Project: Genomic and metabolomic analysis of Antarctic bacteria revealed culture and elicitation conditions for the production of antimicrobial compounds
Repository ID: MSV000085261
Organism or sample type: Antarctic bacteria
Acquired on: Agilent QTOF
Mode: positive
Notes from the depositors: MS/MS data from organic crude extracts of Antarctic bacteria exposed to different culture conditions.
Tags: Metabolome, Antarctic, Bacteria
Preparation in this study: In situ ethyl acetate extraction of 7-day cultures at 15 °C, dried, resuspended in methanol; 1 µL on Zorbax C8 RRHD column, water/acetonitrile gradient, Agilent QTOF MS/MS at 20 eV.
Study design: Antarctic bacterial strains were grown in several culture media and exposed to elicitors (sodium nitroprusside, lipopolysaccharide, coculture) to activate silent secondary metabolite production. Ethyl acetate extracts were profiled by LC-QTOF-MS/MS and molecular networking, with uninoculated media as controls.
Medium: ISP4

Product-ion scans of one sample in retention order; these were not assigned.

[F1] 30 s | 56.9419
MZ         I [%]
55.933     100.0
56.934     76.9

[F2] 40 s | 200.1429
MZ         I [%]
51.022     56.8
54.031     41.6
55.933     100.0
56.028     54.1
56.050     80.0
56.942     79.5
68.047     42.8
77.036     34.1
115.051    34.6
123.896    25.8

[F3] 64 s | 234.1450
MZ         I [%]
52.024     36.7
65.038     56.5
66.045     38.7
77.039     61.8
91.053     46.4
131.071    27.8
133.084    41.7
143.076    52.5
144.079    100.0
158.093    67.1

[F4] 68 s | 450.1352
MZ         I [%]
56.041     100.0
71.002     66.0
91.048     60.4
130.986    48.3
136.044    70.8
151.014    69.8
162.055    96.4
203.093    80.1
272.026    92.5
315.134    48.4

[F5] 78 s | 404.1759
MZ         I [%]
55.052     25.2
65.965     13.1
71.072     20.2
82.976     9.6
86.095     100.0
94.064     10.4
120.973    6.6
150.052    13.7
151.059    13.4
224.115    5.8

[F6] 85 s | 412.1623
MZ         I [%]
57.032     5.6
92.023     4.9
107.034    14.5
109.049    10.8
134.045    100.0
135.051    6.4
165.023    6.2
166.019    4.8
167.024    8.6
182.049    25.1

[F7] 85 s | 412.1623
MZ         I [%]
67.046     5.1
71.004     10.6
73.996     5.6
107.024    13.3
109.038    9.8
134.030    100.0
135.039    5.6
165.002    13.6
167.004    9.5
182.028    23.5

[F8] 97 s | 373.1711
MZ         I [%]
55.056     69.3
56.049     8.9
67.054     57.2
70.062     67.9
86.092     100.0
91.050     64.1
139.047    19.3
153.029    15.4
210.116    12.5
259.097    21.2

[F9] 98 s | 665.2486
MZ         I [%]
96.078     55.5
142.074    49.2
155.077    100.0
184.107    51.1
263.067    57.3
302.088    53.9
306.052    84.9
333.040    89.8
374.096    65.2
386.169    52.5

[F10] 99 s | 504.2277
MZ         I [%]
118.057    43.7
120.043    57.5
132.048    100.0
132.083    40.3
150.053    53.0
171.022    44.3
243.036    48.3
268.099    92.5
273.072    52.3
376.071    54.0

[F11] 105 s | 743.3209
MZ         I [%]
293.055    100.0
294.082    27.4
295.078    15.5
311.063    28.8
321.070    16.3
322.080    25.6
337.079    15.6
348.097    57.0
366.105    85.0
367.108    18.6

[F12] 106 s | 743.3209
MZ         I [%]
267.072    14.8
293.054    100.0
294.057    16.7
294.084    26.2
311.061    30.9
321.071    19.4
322.081    19.3
348.096    50.4
349.093    15.1
366.106    69.3
